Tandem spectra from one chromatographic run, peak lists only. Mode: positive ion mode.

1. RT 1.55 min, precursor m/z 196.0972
m/z 84.083, 0.096; 96.041, 0.079; 120.070, 0.074; 125.074, 0.085; 128.108, 0.087; 131.013, 0.074; 136.049, 0.087; 139.047, 0.076; 150.058, 0.302; 156.080, 0.091; 165.094, 0.083; 168.105, 0.144; 173.984, 0.108; 175.113, 0.098; 178.047, 0.081; 186.096, 0.134; 191.072, 0.155; 196.098, 1.000.

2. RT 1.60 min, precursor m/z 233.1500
m/z 86.097, 0.349; 96.049, 0.198; 116.072, 0.203; 119.049, 0.168; 134.063, 0.289; 137.060, 0.271; 154.087, 0.276; 161.068, 0.177; 170.082, 0.246; 177.075, 0.181; 180.109, 0.168; 189.067, 0.168; 214.101, 0.302; 215.137, 0.172; 225.129, 0.172; 226.137, 0.379; 231.084, 0.289; 233.151, 1.000.

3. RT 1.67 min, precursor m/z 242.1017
m/z 84.079, 0.091; 93.070, 0.067; 108.045, 0.111; 111.044, 0.077; 120.079, 0.088; 132.076, 0.092; 138.055, 0.074; 149.062, 0.075; 151.090, 0.067; 172.006, 0.067; 175.115, 0.081; 178.088, 0.063; 183.111, 0.074; 203.086, 0.066; 224.022, 0.072; 224.096, 0.160; 225.125, 0.063; 242.099, 1.000.

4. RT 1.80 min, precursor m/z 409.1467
m/z 86.095, 0.128; 114.056, 0.169; 129.105, 0.171; 132.067, 0.144; 166.073, 0.974; 169.050, 0.154; 192.098, 0.118; 244.081, 0.181; 247.117, 0.140; 268.092, 0.140; 276.112, 0.173; 313.104, 0.138; 390.160, 0.193; 391.173, 0.167; 407.140, 0.187; 407.174, 0.282; 407.230, 0.175; 409.146, 1.000.

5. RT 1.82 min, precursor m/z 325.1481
m/z 84.080, 0.138; 120.057, 0.210; 130.085, 0.105; 140.038, 0.062; 154.051, 0.082; 162.055, 0.061; 166.061, 1.000; 167.060, 0.067; 178.087, 0.061; 180.033, 0.061; 180.079, 0.090; 205.095, 0.091; 211.149, 0.069; 213.125, 0.072; 279.142, 0.075; 323.158, 0.110; 323.196, 0.137; 325.148, 0.788.

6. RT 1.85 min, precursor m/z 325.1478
m/z 84.079, 0.117; 114.058, 0.059; 120.055, 0.143; 120.079, 0.062; 122.070, 0.066; 126.054, 0.065; 130.088, 0.059; 166.062, 1.000; 167.064, 0.094; 187.075, 0.060; 192.103, 0.071; 211.143, 0.070; 306.134, 0.072; 307.140, 0.076; 323.133, 0.074; 323.151, 0.097; 323.217, 0.089; 325.147, 0.858.

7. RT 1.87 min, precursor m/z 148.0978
m/z 84.042, 0.032; 95.060, 0.023; 98.036, 0.084; 113.057, 0.300; 114.061, 0.027; 123.965, 0.023; 124.017, 0.024; 124.099, 0.024; 125.070, 0.036; 125.114, 0.028; 126.067, 0.062; 126.097, 0.024; 127.083, 0.039; 130.085, 0.041; 131.067, 0.019; 131.078, 0.021; 140.081, 0.480; 148.098, 1.000.

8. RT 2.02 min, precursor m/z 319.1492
m/z 116.068, 0.084; 162.059, 0.073; 211.083, 0.072; 231.074, 0.098; 259.118, 0.256; 275.165, 0.065; 277.130, 0.476; 278.134, 0.129; 284.109, 0.065; 299.180, 0.066; 302.122, 0.148; 303.103, 0.059; 303.131, 0.102; 308.188, 0.054; 317.112, 0.106; 317.158, 0.082; 317.189, 0.069; 319.151, 1.000.

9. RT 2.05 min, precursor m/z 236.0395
m/z 76.041, 0.166; 84.080, 0.229; 86.093, 0.211; 118.084, 0.139; 130.051, 0.157; 143.072, 0.170; 162.055, 0.592; 178.091, 0.135; 179.125, 0.215; 191.072, 0.166; 199.032, 0.179; 204.124, 0.202; 212.021, 0.202; 217.071, 0.206; 218.067, 0.135; 229.077, 0.157; 230.138, 0.148; 236.037, 1.000.

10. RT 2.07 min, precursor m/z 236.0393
m/z 79.056, 0.149; 90.056, 0.145; 91.053, 0.140; 123.035, 0.140; 124.077, 0.166; 134.099, 0.166; 137.106, 0.149; 148.032, 0.149; 162.054, 1.000; 174.094, 0.140; 175.070, 0.217; 177.058, 0.149; 199.143, 0.187; 212.140, 0.153; 214.145, 0.162; 218.119, 0.298; 222.066, 0.204; 236.039, 0.736.

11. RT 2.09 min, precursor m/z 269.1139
m/z 84.079, 0.458; 129.037, 0.276; 132.078, 0.337; 134.098, 0.481; 147.113, 0.287; 171.084, 0.276; 178.088, 0.735; 179.096, 0.387; 191.070, 0.276; 194.076, 0.260; 205.098, 0.696; 222.125, 0.282; 250.135, 0.326; 251.126, 0.420; 253.111, 0.254; 267.123, 0.321; 267.173, 0.260; 269.115, 1.000.

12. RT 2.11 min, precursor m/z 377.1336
m/z 116.069, 0.350; 144.082, 0.448; 162.091, 0.399; 165.055, 0.465; 174.069, 0.322; 177.083, 0.333; 218.130, 0.333; 272.092, 0.678; 274.111, 0.415; 286.115, 0.443; 300.091, 0.711; 301.680, 0.312; 317.112, 0.508; 324.091, 0.361; 342.095, 0.623; 375.164, 0.476; 375.197, 0.983; 377.131, 1.000.

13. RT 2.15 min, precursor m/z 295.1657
m/z 84.078, 0.165; 96.047, 0.285; 120.080, 0.163; 136.080, 0.291; 138.097, 0.141; 166.060, 0.139; 191.072, 0.152; 214.081, 0.160; 235.114, 0.168; 236.072, 0.139; 243.120, 0.136; 250.143, 0.141; 250.193, 0.165; 276.206, 0.211; 277.151, 0.149; 293.149, 0.240; 293.177, 0.139; 295.167, 1.000.

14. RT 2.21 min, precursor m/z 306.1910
m/z 85.026, 0.170; 86.098, 0.229; 110.071, 0.212; 114.053, 0.176; 116.069, 0.249; 130.086, 0.215; 132.065, 0.327; 156.079, 0.374; 164.075, 0.170; 210.148, 0.318; 212.129, 0.377; 228.160, 0.296; 241.109, 0.179; 246.174, 0.187; 258.133, 0.380; 286.135, 0.436; 304.129, 0.430; 306.189, 1.000.

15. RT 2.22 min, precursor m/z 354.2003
m/z 84.081, 0.080; 120.080, 0.074; 156.075, 0.090; 178.062, 0.059; 181.091, 0.058; 234.073, 0.061; 238.066, 0.061; 244.138, 0.055; 254.125, 0.055; 265.258, 0.062; 272.141, 0.053; 290.186, 0.054; 308.196, 0.195; 309.164, 0.096; 336.188, 0.074; 352.103, 0.056; 352.173, 0.134; 354.202, 1.000.

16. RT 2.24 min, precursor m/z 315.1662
m/z 114.066, 0.881; 164.107, 0.043; 166.063, 0.059; 208.097, 0.116; 210.113, 0.046; 236.092, 0.186; 237.098, 0.074; 250.104, 0.064; 253.118, 0.194; 254.121, 0.080; 260.089, 0.052; 269.161, 0.048; 277.118, 0.096; 278.100, 0.293; 297.130, 0.052; 297.154, 0.079; 313.139, 0.123; 315.165, 1.000.

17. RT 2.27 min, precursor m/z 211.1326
m/z 94.069, 0.141; 117.041, 0.093; 120.042, 0.103; 121.085, 0.091; 133.100, 0.214; 134.104, 0.083; 150.055, 0.101; 151.045, 0.126; 151.111, 0.121; 152.082, 0.083; 156.063, 0.091; 162.098, 0.096; 166.129, 0.121; 169.086, 0.091; 175.110, 0.174; 183.034, 0.139; 188.109, 0.101; 211.135, 1.000.

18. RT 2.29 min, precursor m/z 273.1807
m/z 119.086, 0.033; 138.091, 0.033; 156.081, 0.032; 175.118, 0.031; 192.071, 0.047; 192.128, 0.041; 194.041, 0.032; 195.128, 0.034; 210.145, 0.037; 212.072, 0.033; 212.162, 0.035; 223.181, 0.032; 226.160, 0.032; 237.162, 0.062; 254.080, 0.032; 255.169, 0.091; 256.185, 0.037; 273.182, 1.000.

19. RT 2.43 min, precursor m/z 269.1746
m/z 84.080, 0.112; 107.050, 0.195; 112.114, 0.173; 121.061, 0.106; 129.138, 0.120; 147.044, 0.386; 150.068, 0.183; 151.075, 0.134; 155.118, 0.182; 165.089, 0.159; 189.130, 0.159; 191.071, 1.000; 207.141, 0.102; 229.201, 0.094; 233.155, 0.111; 250.167, 0.127; 251.176, 0.102; 269.175, 0.552.

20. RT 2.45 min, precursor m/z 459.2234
m/z 86.098, 0.091; 120.079, 0.060; 130.085, 0.064; 206.119, 0.109; 225.093, 0.119; 233.092, 0.074; 294.219, 0.139; 323.092, 0.068; 335.165, 0.065; 344.169, 0.068; 355.175, 0.066; 365.154, 0.060; 439.174, 0.063; 441.215, 0.077; 456.220, 0.078; 457.182, 0.114; 457.222, 0.153; 459.222, 1.000.

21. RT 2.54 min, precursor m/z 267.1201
m/z 86.096, 0.093; 121.062, 0.066; 131.085, 0.079; 144.085, 0.056; 151.107, 0.055; 151.131, 0.053; 191.061, 0.055; 203.082, 0.058; 208.058, 0.055; 220.131, 0.056; 223.091, 0.079; 233.161, 0.069; 248.128, 0.060; 249.119, 0.072; 249.149, 0.124; 252.039, 0.060; 259.127, 0.056; 267.119, 1.000.

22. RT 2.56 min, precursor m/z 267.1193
m/z 84.081, 0.101; 88.072, 0.070; 121.068, 0.124; 149.063, 0.092; 164.087, 0.065; 180.065, 0.061; 186.042, 0.137; 193.072, 0.068; 200.799, 0.063; 219.133, 0.061; 223.033, 0.085; 223.120, 0.068; 233.107, 0.103; 235.164, 0.106; 243.138, 0.063; 246.131, 0.067; 247.051, 0.063; 267.121, 1.000.

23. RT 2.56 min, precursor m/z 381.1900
m/z 116.073, 0.715; 120.080, 0.537; 121.062, 0.583; 132.078, 0.430; 152.058, 0.854; 218.119, 0.503; 241.163, 0.463; 253.155, 0.470; 282.161, 0.503; 299.165, 0.463; 317.172, 0.550; 330.122, 0.490; 347.183, 0.444; 362.163, 1.000; 363.179, 0.808; 379.098, 0.470; 379.143, 0.510; 379.180, 0.881.

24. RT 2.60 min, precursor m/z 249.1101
m/z 86.095, 0.063; 132.091, 0.080; 133.100, 0.082; 155.107, 0.086; 158.095, 0.086; 167.143, 0.129; 171.097, 0.073; 195.068, 0.071; 203.038, 0.071; 203.149, 0.069; 205.093, 0.073; 210.072, 0.067; 220.134, 0.065; 225.093, 0.143; 229.199, 0.080; 232.817, 0.071; 234.938, 0.080; 249.112, 1.000.

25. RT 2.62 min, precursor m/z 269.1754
m/z 84.079, 0.323; 132.075, 0.257; 140.076, 0.167; 146.060, 0.301; 164.079, 0.130; 170.106, 0.177; 173.135, 0.145; 187.090, 0.185; 191.143, 0.196; 212.115, 0.203; 223.167, 0.170; 233.095, 0.130; 238.063, 0.159; 240.132, 0.167; 249.089, 0.130; 251.162, 1.000; 252.161, 0.217; 269.174, 0.928.

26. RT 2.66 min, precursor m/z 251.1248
m/z 81.071, 0.120; 84.081, 0.103; 113.060, 0.135; 120.078, 0.071; 132.078, 0.080; 133.065, 0.095; 152.037, 0.095; 157.081, 0.077; 173.104, 0.075; 175.111, 0.088; 177.053, 0.118; 188.070, 0.125; 191.104, 0.103; 193.032, 0.073; 194.800, 0.073; 205.163, 0.082; 233.117, 0.095; 251.125, 1.000.

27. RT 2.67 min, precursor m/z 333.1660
m/z 86.097, 0.173; 120.079, 0.116; 142.087, 0.162; 152.042, 0.127; 164.073, 0.288; 182.083, 0.127; 206.117, 0.127; 245.096, 0.177; 259.122, 0.190; 280.191, 0.105; 291.144, 0.686; 302.123, 0.253; 313.115, 0.157; 313.678, 0.136; 315.101, 0.134; 331.129, 0.185; 331.184, 0.129; 333.170, 1.000.

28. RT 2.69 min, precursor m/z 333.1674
m/z 86.097, 0.340; 120.084, 0.332; 142.084, 0.320; 146.059, 0.477; 162.056, 0.312; 164.075, 0.383; 182.084, 0.293; 201.123, 0.367; 259.121, 0.434; 289.106, 0.281; 291.144, 1.000; 292.144, 0.270; 302.126, 0.367; 316.137, 0.254; 317.091, 0.473; 331.122, 0.250; 331.194, 0.535; 333.167, 0.907.

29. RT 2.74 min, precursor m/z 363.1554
m/z 114.065, 0.279; 121.062, 0.436; 122.099, 0.284; 130.084, 0.456; 149.019, 0.294; 152.070, 0.892; 194.080, 0.902; 195.093, 0.382; 198.073, 0.284; 267.124, 0.343; 272.097, 0.338; 284.093, 0.319; 343.223, 0.289; 345.173, 0.309; 356.218, 0.284; 361.151, 0.603; 361.197, 0.417; 363.158, 1.000.

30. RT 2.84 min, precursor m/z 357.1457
m/z 116.069, 0.162; 120.080, 0.222; 132.013, 0.103; 137.060, 0.109; 146.058, 0.118; 166.087, 0.154; 198.084, 0.106; 212.167, 0.108; 227.087, 0.186; 258.128, 0.120; 266.261, 0.109; 340.190, 0.123; 342.159, 0.094; 355.070, 0.094; 355.178, 0.241; 355.204, 0.220; 355.238, 0.150; 357.144, 1.000.

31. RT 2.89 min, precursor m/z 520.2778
m/z 120.083, 0.050; 149.061, 0.046; 162.091, 0.033; 173.102, 0.063; 186.075, 0.040; 206.118, 0.223; 220.118, 0.034; 220.136, 0.052; 277.192, 0.034; 279.110, 0.032; 327.120, 0.034; 425.247, 0.197; 426.246, 0.067; 517.171, 0.039; 517.208, 0.039; 518.249, 0.064; 518.292, 0.091; 520.281, 1.000.

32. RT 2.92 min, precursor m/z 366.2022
m/z 189.099, 0.197; 191.079, 0.186; 216.105, 0.190; 233.109, 0.245; 238.108, 0.297; 241.154, 0.255; 247.188, 0.272; 254.062, 0.200; 276.209, 0.269; 322.207, 0.317; 329.189, 0.214; 331.188, 0.193; 347.188, 0.462; 348.194, 0.231; 349.203, 0.228; 352.192, 0.283; 364.191, 0.421; 366.199, 1.000.

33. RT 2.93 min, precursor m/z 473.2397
m/z 86.096, 0.070; 114.103, 0.085; 131.130, 0.049; 175.123, 0.043; 195.079, 0.050; 223.074, 0.059; 240.103, 0.042; 255.100, 0.081; 297.115, 0.112; 298.118, 0.055; 315.121, 0.048; 408.739, 0.040; 428.257, 0.049; 470.270, 0.044; 471.176, 0.049; 471.232, 0.130; 471.284, 0.074; 473.239, 1.000.

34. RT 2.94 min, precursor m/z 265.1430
m/z 84.079, 0.129; 112.082, 0.148; 118.065, 0.121; 131.073, 0.148; 151.079, 0.151; 161.095, 0.178; 174.061, 0.133; 182.079, 0.186; 201.136, 0.125; 201.154, 0.129; 205.073, 0.178; 229.028, 0.125; 236.109, 0.125; 242.131, 0.201; 249.153, 0.189; 252.024, 0.144; 254.158, 0.174; 265.143, 1.000.

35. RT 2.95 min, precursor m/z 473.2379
m/z 114.103, 0.095; 116.068, 0.150; 121.102, 0.081; 156.076, 0.131; 161.061, 0.082; 206.118, 0.100; 225.038, 0.095; 255.100, 0.251; 288.120, 0.108; 291.202, 0.082; 297.113, 0.120; 332.119, 0.095; 341.220, 0.087; 464.162, 0.098; 470.281, 0.203; 471.219, 0.247; 471.281, 0.193; 473.235, 1.000.

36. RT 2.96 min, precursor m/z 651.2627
m/z 120.082, 0.089; 136.075, 0.094; 261.126, 0.144; 281.100, 0.095; 285.120, 0.106; 287.144, 0.137; 303.133, 0.396; 304.142, 0.162; 319.122, 0.090; 321.145, 1.000; 322.147, 0.277; 448.179, 0.102; 589.262, 0.112; 607.276, 0.143; 648.792, 0.178; 649.298, 0.187; 649.742, 0.097; 651.255, 0.174.

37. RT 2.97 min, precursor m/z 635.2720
m/z 140.074, 0.154; 287.139, 0.783; 299.090, 0.174; 303.138, 0.168; 305.152, 0.885; 339.136, 0.204; 450.203, 0.399; 452.219, 0.314; 591.281, 1.000; 592.284, 0.492; 593.297, 0.158; 594.286, 0.192; 617.258, 0.154; 619.263, 0.156; 632.279, 0.338; 633.305, 0.204; 633.357, 0.180; 635.277, 0.680.

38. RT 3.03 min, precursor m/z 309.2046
m/z 107.085, 0.272; 123.081, 0.397; 124.076, 0.426; 125.075, 0.290; 138.093, 0.633; 156.074, 0.278; 164.070, 0.740; 182.084, 0.639; 247.076, 1.000; 265.087, 0.645; 289.153, 0.835; 290.180, 0.408; 291.197, 0.781; 292.189, 0.290; 293.151, 0.284; 293.183, 0.326; 307.160, 0.888; 309.208, 0.983.

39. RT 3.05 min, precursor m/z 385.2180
m/z 86.095, 0.172; 114.051, 0.177; 120.079, 0.330; 123.045, 0.141; 124.105, 0.135; 135.122, 0.152; 136.077, 0.155; 137.066, 0.186; 149.061, 0.141; 185.097, 0.152; 201.104, 0.152; 225.104, 0.144; 324.083, 0.242; 342.118, 0.166; 347.185, 0.211; 368.262, 0.177; 383.206, 0.521; 385.218, 1.000.

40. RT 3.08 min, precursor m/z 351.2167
m/z 84.081, 0.344; 124.075, 0.367; 137.045, 0.577; 147.115, 0.361; 159.115, 0.361; 200.075, 0.428; 262.123, 0.405; 269.188, 0.905; 270.193, 0.311; 285.184, 0.322; 293.183, 0.417; 303.196, 0.417; 319.199, 0.316; 333.199, 0.544; 334.213, 0.611; 349.182, 0.472; 349.258, 0.333; 351.212, 1.000.

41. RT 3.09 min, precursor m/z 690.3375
m/z 212.074, 0.077; 213.124, 1.000; 214.126, 0.189; 248.095, 0.194; 258.077, 0.049; 301.119, 0.169; 311.100, 0.076; 319.132, 0.050; 329.117, 0.160; 337.146, 0.049; 347.126, 0.103; 394.176, 0.048; 424.190, 0.113; 442.199, 0.051; 636.311, 0.067; 672.327, 0.174; 687.247, 0.062; 690.338, 0.774.

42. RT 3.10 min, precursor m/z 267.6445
m/z 110.070, 0.382; 111.078, 0.229; 120.083, 0.229; 141.063, 0.243; 147.081, 0.681; 149.032, 0.243; 156.075, 1.000; 157.078, 0.292; 158.079, 0.236; 170.087, 0.278; 173.093, 0.771; 178.126, 0.403; 182.099, 0.264; 222.075, 0.222; 222.128, 0.709; 249.154, 0.278; 250.155, 0.229; 262.152, 0.319.

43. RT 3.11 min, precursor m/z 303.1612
m/z 105.069, 0.078; 107.049, 0.107; 121.067, 0.095; 133.064, 1.000; 134.065, 0.102; 147.081, 0.194; 148.083, 0.076; 173.097, 0.288; 180.102, 0.085; 191.105, 0.121; 239.106, 0.186; 267.138, 0.321; 268.138, 0.124; 285.040, 0.074; 285.137, 0.073; 301.108, 0.098; 301.155, 0.091; 301.174, 0.078.

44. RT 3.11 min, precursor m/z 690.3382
m/z 116.068, 0.061; 213.123, 1.000; 214.128, 0.163; 248.095, 0.073; 266.102, 0.054; 329.114, 0.073; 424.204, 0.046; 442.200, 0.105; 478.229, 0.064; 606.295, 0.054; 636.306, 0.058; 654.307, 0.055; 672.321, 0.232; 673.321, 0.047; 674.310, 0.053; 687.359, 0.049; 688.334, 0.049; 690.341, 0.443.

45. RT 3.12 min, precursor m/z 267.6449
m/z 110.070, 0.349; 113.061, 0.208; 149.034, 0.288; 156.058, 0.189; 156.077, 1.000; 160.044, 0.189; 161.097, 0.212; 167.074, 0.231; 173.094, 0.208; 177.069, 0.278; 182.093, 0.250; 188.070, 0.184; 204.158, 0.241; 205.088, 0.189; 220.079, 0.212; 236.144, 0.189; 244.045, 0.179; 266.095, 0.260.

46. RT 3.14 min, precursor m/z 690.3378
m/z 212.074, 0.158; 213.123, 1.000; 214.069, 0.066; 214.124, 0.121; 230.086, 0.061; 248.095, 0.163; 283.112, 0.070; 301.125, 0.112; 311.112, 0.085; 329.115, 0.097; 343.160, 0.068; 347.129, 0.089; 424.191, 0.095; 636.306, 0.070; 672.320, 0.145; 687.253, 0.065; 688.263, 0.088; 690.342, 0.581.

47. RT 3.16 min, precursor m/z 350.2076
m/z 84.081, 0.223; 137.047, 0.094; 139.048, 0.086; 156.079, 0.086; 174.125, 0.098; 193.128, 0.087; 259.141, 0.119; 276.212, 0.103; 279.175, 0.084; 286.107, 0.100; 304.207, 0.457; 305.202, 0.187; 315.191, 0.084; 322.215, 0.095; 335.143, 0.082; 348.193, 0.235; 348.659, 0.094; 350.205, 1.000.

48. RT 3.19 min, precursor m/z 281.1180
m/z 107.051, 0.094; 127.075, 0.053; 133.066, 0.129; 147.049, 0.068; 149.022, 0.063; 158.186, 0.063; 178.100, 0.068; 181.066, 0.053; 212.119, 0.058; 219.878, 0.077; 221.107, 0.105; 230.080, 0.058; 233.127, 0.073; 255.153, 0.067; 262.162, 0.078; 268.174, 0.053; 279.133, 0.065; 281.114, 1.000.

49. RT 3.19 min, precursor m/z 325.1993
m/z 110.069, 0.257; 132.103, 0.240; 147.082, 0.268; 147.111, 0.235; 199.087, 0.230; 210.083, 0.262; 212.108, 0.328; 213.124, 0.246; 266.177, 0.289; 270.115, 0.246; 278.228, 0.251; 279.151, 0.268; 306.196, 0.284; 308.195, 0.825; 309.138, 0.350; 323.147, 0.322; 323.193, 0.645; 325.195, 1.000.

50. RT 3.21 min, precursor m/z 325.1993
m/z 110.071, 0.409; 114.064, 0.409; 131.087, 0.513; 154.038, 0.365; 156.080, 0.879; 204.154, 0.513; 220.139, 0.409; 223.115, 0.391; 233.096, 0.391; 237.152, 0.618; 278.226, 0.487; 280.241, 0.600; 291.201, 0.522; 307.196, 0.809; 309.213, 0.374; 310.196, 0.452; 323.199, 1.000; 325.198, 0.809.

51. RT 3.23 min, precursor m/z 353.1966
m/z 86.095, 0.373; 130.091, 0.264; 175.123, 0.383; 191.090, 0.239; 201.091, 0.254; 253.164, 0.244; 271.167, 0.319; 307.195, 0.264; 315.141, 0.239; 333.137, 0.378; 333.190, 0.577; 334.169, 0.289; 334.209, 0.493; 335.183, 0.915; 336.188, 0.528; 351.161, 0.408; 351.213, 1.000; 353.200, 0.856.

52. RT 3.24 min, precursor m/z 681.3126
m/z 220.132, 0.166; 239.116, 0.198; 287.138, 0.169; 305.156, 0.350; 327.134, 0.593; 328.141, 0.215; 355.156, 0.275; 356.171, 0.169; 381.142, 0.255; 444.157, 0.169; 496.248, 1.000; 497.244, 0.272; 540.235, 0.327; 541.232, 0.398; 591.274, 0.310; 678.344, 0.318; 679.242, 0.229; 679.371, 0.799.

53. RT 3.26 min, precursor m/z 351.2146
m/z 116.070, 0.368; 120.083, 0.383; 131.087, 0.474; 136.070, 0.399; 167.075, 0.368; 183.104, 0.669; 195.113, 0.511; 214.133, 0.406; 305.204, 0.511; 315.204, 0.496; 332.152, 0.436; 334.131, 0.406; 334.199, 0.376; 335.185, 0.564; 335.240, 0.481; 349.149, 0.496; 349.188, 1.000; 349.248, 0.669.

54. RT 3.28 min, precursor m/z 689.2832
m/z 213.127, 0.147; 285.167, 0.090; 305.152, 0.061; 323.186, 0.071; 343.166, 0.619; 344.170, 0.791; 345.176, 0.131; 466.233, 0.121; 469.258, 0.070; 470.254, 0.084; 546.193, 0.061; 565.302, 0.125; 591.321, 0.113; 592.336, 0.088; 686.338, 0.067; 687.286, 0.067; 687.344, 0.116; 689.281, 1.000.

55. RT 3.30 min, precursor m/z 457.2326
m/z 109.066, 0.160; 126.091, 0.242; 130.089, 0.201; 144.101, 0.228; 150.058, 0.266; 206.119, 0.299; 291.171, 0.293; 291.208, 0.188; 293.221, 0.160; 306.146, 0.174; 309.180, 0.334; 320.125, 0.158; 455.142, 0.179; 455.208, 0.340; 455.229, 0.304; 455.278, 0.226; 455.314, 0.285; 457.228, 1.000.

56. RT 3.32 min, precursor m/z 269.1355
m/z 95.053, 0.074; 110.071, 0.147; 129.103, 0.082; 138.053, 0.061; 140.051, 0.058; 153.091, 0.063; 156.077, 0.156; 157.078, 0.086; 161.127, 0.058; 183.137, 0.059; 215.075, 0.061; 223.122, 0.069; 223.147, 0.067; 233.047, 0.078; 235.140, 0.061; 251.125, 0.099; 259.120, 0.063; 269.133, 1.000.

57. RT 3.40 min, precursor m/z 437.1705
m/z 159.079, 0.033; 191.080, 0.038; 227.100, 0.031; 263.087, 0.033; 271.145, 0.040; 306.056, 0.062; 318.065, 0.035; 349.071, 0.088; 366.099, 0.065; 378.099, 0.542; 379.105, 0.086; 420.141, 0.312; 420.243, 0.055; 421.146, 0.033; 427.745, 0.037; 435.203, 0.056; 435.247, 0.065; 437.170, 1.000.

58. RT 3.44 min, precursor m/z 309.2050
m/z 84.078, 0.165; 86.097, 0.128; 95.086, 0.130; 109.063, 0.133; 121.099, 0.130; 123.078, 0.224; 145.102, 0.145; 229.190, 0.113; 245.103, 0.113; 271.213, 0.163; 273.187, 0.409; 275.199, 0.153; 291.196, 0.524; 292.152, 0.175; 293.216, 0.192; 307.155, 0.148; 307.271, 0.118; 309.205, 1.000.

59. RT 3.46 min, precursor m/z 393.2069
m/z 132.082, 0.371; 137.060, 0.462; 159.090, 0.277; 173.094, 0.288; 213.121, 0.402; 219.064, 0.277; 285.116, 0.352; 289.146, 0.307; 322.182, 0.337; 342.181, 0.280; 345.137, 0.360; 355.117, 0.277; 359.272, 0.367; 375.185, 0.330; 375.265, 0.383; 377.279, 1.000; 391.178, 0.337; 391.219, 0.303.

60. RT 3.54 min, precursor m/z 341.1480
m/z 98.093, 0.109; 109.063, 0.141; 114.065, 0.141; 167.086, 0.161; 182.119, 0.118; 187.974, 0.129; 195.177, 0.112; 209.126, 0.115; 217.070, 0.216; 287.170, 0.129; 294.187, 0.161; 297.168, 0.132; 302.070, 0.138; 305.179, 0.132; 311.684, 0.106; 339.144, 0.210; 339.181, 0.328; 341.144, 1.000.

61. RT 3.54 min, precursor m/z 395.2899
m/z 132.084, 1.000; 133.104, 0.171; 136.074, 0.177; 147.077, 0.211; 159.092, 0.226; 201.089, 0.191; 213.123, 0.329; 289.139, 0.309; 306.201, 0.177; 321.678, 0.446; 322.169, 0.189; 322.675, 0.177; 359.267, 0.174; 377.277, 0.534; 387.214, 0.323; 393.195, 0.220; 393.236, 0.551; 395.293, 0.637.

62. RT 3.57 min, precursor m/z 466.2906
m/z 110.069, 0.088; 144.100, 0.051; 149.134, 0.051; 150.057, 0.106; 152.057, 0.056; 156.075, 0.198; 175.109, 0.069; 180.097, 0.048; 317.150, 0.049; 344.172, 0.213; 415.246, 0.048; 420.286, 0.147; 448.114, 0.072; 460.197, 0.048; 463.254, 0.046; 464.244, 0.071; 464.279, 0.154; 466.292, 1.000.

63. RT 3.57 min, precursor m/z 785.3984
m/z 132.084, 0.752; 133.087, 0.132; 170.060, 0.092; 213.124, 0.263; 288.138, 0.490; 387.162, 0.103; 387.207, 0.718; 388.209, 0.159; 391.172, 0.098; 399.148, 0.101; 441.247, 0.092; 529.286, 0.141; 545.287, 0.113; 546.302, 0.099; 573.288, 0.526; 574.292, 0.206; 575.273, 0.117; 785.398, 1.000.

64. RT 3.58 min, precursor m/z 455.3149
m/z 145.102, 0.261; 147.114, 0.241; 183.111, 0.224; 187.146, 0.238; 189.165, 0.201; 196.117, 0.198; 199.151, 0.257; 219.137, 0.188; 263.174, 0.221; 329.122, 0.234; 435.281, 0.205; 436.258, 0.350; 437.086, 0.234; 437.307, 0.294; 453.171, 0.320; 453.232, 0.459; 453.292, 0.310; 455.318, 1.000.

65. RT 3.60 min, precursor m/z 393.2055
m/z 116.072, 0.337; 130.066, 0.306; 132.084, 1.000; 159.090, 0.339; 213.124, 0.661; 273.143, 0.220; 287.148, 0.274; 288.139, 0.735; 313.102, 0.283; 321.678, 0.511; 322.173, 0.174; 355.118, 0.647; 355.246, 0.186; 373.125, 0.247; 377.196, 0.219; 387.203, 0.333; 391.174, 0.285; 391.206, 0.181.

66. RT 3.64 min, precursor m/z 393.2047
m/z 116.069, 0.241; 130.066, 0.700; 132.083, 1.000; 159.093, 0.331; 213.124, 0.864; 214.126, 0.319; 235.057, 0.249; 273.152, 0.284; 288.139, 0.977; 313.107, 0.432; 321.677, 0.626; 359.189, 0.350; 374.226, 0.284; 375.177, 0.335; 377.288, 0.315; 387.207, 0.303; 391.170, 0.537; 391.219, 0.813.

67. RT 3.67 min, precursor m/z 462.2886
m/z 86.094, 0.136; 104.051, 0.118; 133.030, 0.150; 149.093, 0.081; 150.058, 1.000; 152.058, 0.093; 156.075, 0.249; 171.100, 0.085; 225.106, 0.100; 237.066, 0.078; 256.105, 0.078; 355.213, 0.094; 360.183, 0.124; 459.246, 0.121; 460.190, 0.128; 460.232, 0.191; 460.295, 0.145; 460.671, 0.085.

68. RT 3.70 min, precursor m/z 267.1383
m/z 107.048, 0.569; 120.086, 0.142; 121.069, 0.204; 124.073, 0.107; 133.066, 0.482; 134.065, 0.142; 145.064, 0.113; 147.075, 0.204; 159.085, 0.301; 222.107, 0.155; 225.135, 0.204; 226.135, 0.146; 235.101, 0.149; 245.195, 0.117; 249.146, 0.117; 253.117, 0.139; 259.182, 0.201; 267.136, 1.000.

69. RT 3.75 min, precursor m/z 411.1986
m/z 119.050, 0.051; 145.027, 0.173; 145.097, 0.051; 147.044, 0.280; 177.054, 1.000; 178.055, 0.054; 235.060, 0.301; 235.143, 0.295; 237.082, 0.050; 261.116, 0.051; 265.157, 0.187; 275.125, 0.085; 291.122, 0.213; 292.130, 0.071; 375.181, 0.067; 393.231, 0.064; 409.217, 0.187; 409.275, 0.067.

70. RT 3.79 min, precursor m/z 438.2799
m/z 86.098, 0.386; 121.097, 0.295; 145.029, 0.448; 156.074, 0.205; 177.052, 1.000; 215.140, 0.248; 221.090, 0.243; 222.106, 0.229; 229.120, 0.233; 265.160, 0.229; 294.213, 0.267; 328.831, 0.209; 400.226, 0.243; 419.242, 0.300; 423.284, 0.243; 429.257, 0.238; 436.254, 0.324; 438.284, 0.919.

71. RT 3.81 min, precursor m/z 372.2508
m/z 137.047, 0.400; 137.060, 0.473; 141.068, 0.482; 153.093, 0.772; 182.136, 0.418; 212.126, 0.573; 258.171, 0.418; 273.168, 0.482; 281.176, 0.409; 326.206, 0.537; 335.069, 0.609; 352.112, 0.473; 353.244, 0.800; 356.178, 0.500; 370.141, 0.518; 370.204, 0.691; 370.246, 1.000; 370.688, 0.582.

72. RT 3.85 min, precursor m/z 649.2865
m/z 130.086, 0.238; 177.056, 0.241; 227.138, 0.198; 250.101, 0.195; 265.153, 0.185; 287.137, 0.254; 303.132, 0.205; 305.149, 0.749; 322.166, 0.185; 401.201, 0.366; 417.169, 0.254; 418.175, 0.248; 464.214, 0.195; 477.191, 0.607; 478.190, 0.211; 617.260, 0.875; 618.269, 0.274; 649.280, 1.000.

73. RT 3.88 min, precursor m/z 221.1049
m/z 93.067, 0.064; 117.029, 0.051; 119.054, 0.066; 121.100, 0.055; 130.028, 0.090; 135.048, 0.057; 136.049, 0.114; 145.029, 0.196; 149.060, 0.057; 151.074, 0.127; 157.009, 0.053; 162.027, 0.077; 172.116, 0.057; 177.054, 1.000; 178.077, 0.083; 184.080, 0.053; 214.047, 0.088; 221.106, 0.281.

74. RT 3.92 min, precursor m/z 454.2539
m/z 119.086, 0.218; 142.026, 0.669; 142.087, 0.210; 163.078, 0.214; 217.162, 0.230; 226.142, 0.266; 257.080, 0.242; 259.113, 0.234; 277.215, 0.234; 295.225, 0.214; 319.218, 0.202; 391.141, 0.210; 433.267, 0.198; 435.274, 0.677; 436.244, 0.468; 451.304, 0.238; 452.243, 0.298; 452.311, 1.000.

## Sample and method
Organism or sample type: Mus musculus
Instrument: maXis
Preparation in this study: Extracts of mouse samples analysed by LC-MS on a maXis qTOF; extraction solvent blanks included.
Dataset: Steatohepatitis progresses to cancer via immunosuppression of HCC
